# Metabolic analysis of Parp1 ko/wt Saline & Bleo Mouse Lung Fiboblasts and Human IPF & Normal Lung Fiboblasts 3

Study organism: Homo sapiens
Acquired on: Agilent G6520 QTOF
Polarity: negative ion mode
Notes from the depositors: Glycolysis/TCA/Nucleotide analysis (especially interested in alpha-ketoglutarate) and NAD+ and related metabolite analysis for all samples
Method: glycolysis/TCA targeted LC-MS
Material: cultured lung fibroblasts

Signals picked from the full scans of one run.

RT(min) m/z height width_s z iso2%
10.26 249.975 5.3e2 10 - -
10.27 253.220 7.9e2 11 - -
10.27 258.922 7.3e2 6 - -
10.29 435.081 6.6e2 23 - -
10.29 339.026 5.8e2 28 - -
10.29 470.257 5.6e2 7 - -
10.29 191.020 5.3e2 22 - -
10.31 223.023 6.3e2 6 - -
10.31 317.092 5.5e2 26 - -
10.31 347.005 5.1e2 8 - -
10.31 162.838 5.0e2 24 - -
10.34 388.129 9.5e2 42 - -
10.34 431.172 5.0e2 6 - -
10.36 253.216 1.0e3 23 - -
10.36 185.151 5.4e2 7 - -
10.37 174.991 9.3e2 55 - -
10.37 177.038 6.6e2 13 - -
10.39 269.247 6.3e2 12 - -
10.39 199.804 5.9e2 29 - -
10.39 994.029 5.7e2 98 - -
10.41 192.957 5.5e2 15 - -
10.42 121.034 1.1e3 7 - -
10.42 195.031 7.7e2 14 - -
10.42 709.945 5.3e2 15 - -
10.44 330.918 6.2e2 15 - -
10.44 277.052 6.2e2 12 - -
10.44 317.096 5.4e2 11 - -
10.44 757.979 5.3e2 49 - -
10.44 1034.992 5.3e2 41 - -
10.46 316.062 8.8e2 62 - -
10.46 160.840 7.0e2 18 - -
10.47 208.069 1.0e3 8 - -
10.47 194.907 8.3e2 7 - -
10.47 195.809 8.3e2 42 - -
10.47 118.967 7.0e2 15 - -
10.47 1176.227 6.5e2 15 - -
10.47 92.928 5.7e2 50 - -
10.47 195.035 5.4e2 7 - -
10.49 251.039 5.1e2 12 - -
10.51 171.102 9.8e2 25 - -
10.51 277.046 7.1e2 14 - -
10.51 437.099 5.5e2 12 - -
10.52 317.090 6.8e2 14 - -
10.52 470.250 5.0e2 10 - -
10.54 250.040 9.4e2 26 - -
10.54 423.097 5.6e2 10 - -
10.57 121.030 9.7e2 5 - -
10.57 276.046 9.2e2 26 - -
10.57 142.018 7.4e2 22 - -
10.57 271.085 6.6e2 10 - -
10.60 984.008 1.1e3 12 - -
10.60 269.249 7.7e2 9 - -
10.60 242.217 5.7e2 21 - -
10.60 158.082 5.0e2 9 - -
10.62 187.098 5.2e2 21 - -
10.62 277.051 5.1e2 5 - -
10.64 262.059 7.9e2 34 - -
10.64 1080.004 6.6e2 15 - -
10.65 225.074 5.0e2 9 - -
10.67 199.170 8.1e2 12 - -
10.67 129.048 5.8e2 6 - -
10.70 329.090 6.6e2 45 - -
10.70 138.018 5.4e2 34 - -
10.72 417.073 8.2e2 29 - -
10.72 1176.241 7.6e2 14 - -
10.72 380.997 5.1e2 26 - -
10.74 142.020 8.2e2 32 - -
10.74 195.032 8.0e2 21 - -
10.74 435.082 6.6e2 33 - -
10.74 329.096 5.5e2 14 - -
10.75 235.177 6.9e2 10 - -
10.75 174.953 6.1e2 32 - -
10.77 423.090 7.0e2 34 - -
10.77 1007.999 6.8e2 38 - -
10.79 270.940 5.8e2 18 - -
10.80 250.039 9.4e2 44 - -
10.80 325.014 7.6e2 6 - -
10.82 176.986 7.4e2 12 - -
10.82 116.927 7.0e2 52 - -
10.82 339.027 5.3e2 25 - -
10.82 277.051 5.1e2 7 - -
10.84 347.086 7.2e2 21 - -
10.84 1005.002 5.2e2 12 - -
10.85 276.049 8.4e2 56 - -
10.85 211.064 5.0e2 24 - -
10.87 305.022 7.0e2 19 - -
10.87 251.035 5.4e2 15 - -
10.87 116.070 5.2e2 19 - -
10.87 158.082 5.0e2 10 - -
10.89 262.059 5.5e2 9 - -
10.90 1005.974 9.3e2 44 - -
10.90 1176.227 5.9e2 9 - -
10.90 1080.011 5.2e2 19 - -
10.92 709.940 5.2e2 18 - -
10.94 253.217 8.5e2 17 - -
10.95 194.907 1.0e3 11 - -
10.95 177.037 7.2e2 44 - -
10.95 195.030 5.8e2 11 - -
10.97 271.086 7.3e2 20 - -
10.97 347.092 5.9e2 16 - -
10.99 232.926 5.7e2 24 - -
11.02 211.064 5.6e2 22 - -
11.05 305.018 9.2e2 12 - -
11.05 316.061 8.1e2 16 - -
11.07 347.088 5.9e2 7 - -
11.09 417.068 7.5e2 16 - -
11.10 258.920 7.8e2 46 - -
11.10 269.243 6.5e2 31 - -
11.10 1046.000 5.4e2 26 - -
11.10 661.368 5.3e2 26 - -
11.10 450.094 4.9e2 8 - -
11.14 199.168 7.3e2 57 - -
11.15 130.088 7.4e2 40 - -
11.17 121.030 9.8e2 12 - -
11.17 435.085 8.0e2 11 - -
11.17 325.018 7.4e2 21 - -
11.17 1008.000 6.3e2 67 - -
11.17 158.081 6.3e2 12 - -
11.17 225.077 5.4e2 10 - -
11.17 1176.226 5.1e2 9 - -
11.18 194.904 1.1e3 64 - -
11.18 277.050 5.0e2 25 - -
11.20 388.130 8.3e2 47 - -
11.20 192.956 5.4e2 24 - -
11.22 174.988 6.0e2 9 - -
11.23 269.247 6.1e2 15 - -
11.23 192.959 5.7e2 16 - -
11.27 994.026 5.6e2 64 - -
11.28 258.920 8.1e2 18 - -
11.28 116.071 6.4e2 14 - -
11.28 185.152 5.5e2 22 - -
11.30 435.080 5.0e2 7 - -
11.32 317.093 6.2e2 18 - -
11.32 279.233 5.1e2 19 - -
11.33 208.070 9.8e2 68 - -
11.33 195.032 9.0e2 80 - -
11.33 856.978 8.7e2 43 - -
11.33 258.924 6.4e2 16 - -
11.33 150.935 5.6e2 19 - -
11.35 174.992 6.9e2 23 - -
11.35 978.974 5.5e2 37 - -
11.35 1176.238 5.4e2 29 - -
11.35 693.974 5.3e2 11 - -
11.38 223.020 8.6e2 43 - -
11.42 270.938 5.9e2 17 - -
11.42 329.089 5.9e2 9 - -
11.43 316.061 9.3e2 18 - -
11.45 339.031 5.3e2 29 - -
11.47 330.919 5.8e2 20 - -
11.47 116.073 4.9e2 14 - -
11.48 250.040 1.0e3 42 - -
11.50 325.014 8.2e2 7 - -
11.50 1080.003 6.1e2 25 - -
11.50 223.023 5.7e2 8 - -
11.50 661.373 5.2e2 4 - -
11.52 176.988 5.5e2 9 - -
11.52 174.954 5.0e2 15 - -
11.53 209.066 5.3e2 36 - -
11.55 132.898 7.3e2 28 - -
11.55 199.802 7.3e2 29 - -
11.55 262.059 7.2e2 50 - -
11.55 417.073 6.8e2 43 - -
11.55 470.258 6.1e2 10 - -
11.55 317.089 5.0e2 11 - -
11.57 271.155 5.1e2 12 - -
11.58 299.002 9.5e2 33 - -
11.58 728.989 6.9e2 29 - -
11.60 249.976 5.6e2 9 - -
11.62 160.841 4.9e2 37 - -
11.63 305.023 6.5e2 16 - -
11.63 270.940 5.1e2 8 - -
11.65 192.956 8.0e2 37 - -
11.65 693.966 5.0e2 14 - -
11.67 235.178 7.4e2 45 - -
11.67 329.091 6.9e2 29 - -
11.67 191.020 6.7e2 11 - -
11.67 347.086 6.6e2 40 - -
11.67 317.094 6.6e2 9 - -
11.70 258.921 7.9e2 13 - -
11.72 137.891 6.1e2 22 - -
11.73 305.019 5.6e2 8 - -
11.75 423.095 7.4e2 51 - -
11.76 194.903 9.8e2 9 - -
11.78 223.020 6.8e2 15 - -
11.78 271.086 6.4e2 14 - -
11.78 199.172 5.6e2 13 - -
11.80 253.216 8.1e2 48 - -
11.80 339.031 6.0e2 23 - -
11.80 235.181 5.9e2 10 - -
11.80 709.943 5.2e2 23 - -
11.81 909.053 5.6e2 56 - -
11.81 116.926 5.3e2 10 - -
11.85 192.069 6.0e2 5 - -
11.85 271.155 5.8e2 10 - -
11.85 271.082 5.7e2 18 - -
11.88 258.919 7.5e2 22 - -
11.88 470.253 7.2e2 54 - -
11.88 1063.024 5.8e2 68 - -
11.88 330.914 5.5e2 24 - -
11.90 1080.011 7.3e2 41 - -
